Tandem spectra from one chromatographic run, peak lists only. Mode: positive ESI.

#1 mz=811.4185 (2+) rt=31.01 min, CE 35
666.228	117
680.232	460
680.998	132
722.759	116
728.365	61
736.760	999
737.495	252
788.310	148
789.072	77
793.574	89
1066.434	74
1164.665	78
1165.538	152
1222.582	68

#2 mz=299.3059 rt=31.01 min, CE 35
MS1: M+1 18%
282.274	999

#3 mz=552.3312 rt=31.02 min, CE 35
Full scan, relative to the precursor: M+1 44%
184.119	939
324.198	169
325.315	100
390.169	43
434.181	112
438.498	88
500.558	42
516.244	228
518.318	404
534.225	999
535.173	51
540.423	58
541.794	48
542.557	78

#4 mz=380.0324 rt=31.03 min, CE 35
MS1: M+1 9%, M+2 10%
311.944	999

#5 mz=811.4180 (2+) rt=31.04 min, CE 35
666.474	163
680.220	483
680.909	172
722.994	175
728.394	52
736.761	999
737.461	341
788.441	258
793.633	80
1066.494	79
1164.640	94
1165.537	171
1166.592	56
1222.491	84

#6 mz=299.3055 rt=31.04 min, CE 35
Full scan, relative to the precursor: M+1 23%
281.559	78
282.285	999

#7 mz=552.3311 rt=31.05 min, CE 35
184.106	999
303.264	46
324.168	307
325.284	117
389.971	62
412.285	43
434.283	152
438.832	39
516.390	261
518.223	594
534.215	885
535.126	39
541.986	56
542.699	83

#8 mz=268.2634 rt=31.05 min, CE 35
98.111	98
136.114	145
138.149	153
173.930	95
182.902	67
201.961	387
204.141	283
212.076	82
222.022	68
222.955	275
227.124	264
233.062	81
239.980	874
251.174	999

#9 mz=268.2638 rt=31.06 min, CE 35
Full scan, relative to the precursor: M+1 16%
115.898	104
120.913	38
126.946	59
136.171	142
176.205	60
202.115	112
204.123	237
233.032	84
240.001	999
251.157	275

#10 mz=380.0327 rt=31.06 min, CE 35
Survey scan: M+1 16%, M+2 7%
311.939	999

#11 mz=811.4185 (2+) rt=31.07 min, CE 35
666.150	131
680.220	539
680.966	170
722.831	145
728.108	75
736.704	999
737.418	465
788.331	162
789.028	78
794.083	114
1066.412	78
1164.482	88
1165.472	230
1222.534	91

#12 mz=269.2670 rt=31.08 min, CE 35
117.077	67
139.950	38
155.081	170
169.206	71
177.087	35
206.144	88
212.966	190
224.102	43
227.013	155
233.174	79
241.243	178
251.107	999
253.949	212

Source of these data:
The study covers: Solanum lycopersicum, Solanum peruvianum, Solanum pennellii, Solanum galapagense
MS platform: LTQ-FT (Thermo Fisher Scientific)
This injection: organism: Solanum habrochaites; tissue: fruit; cultivar: LA1777
Dataset: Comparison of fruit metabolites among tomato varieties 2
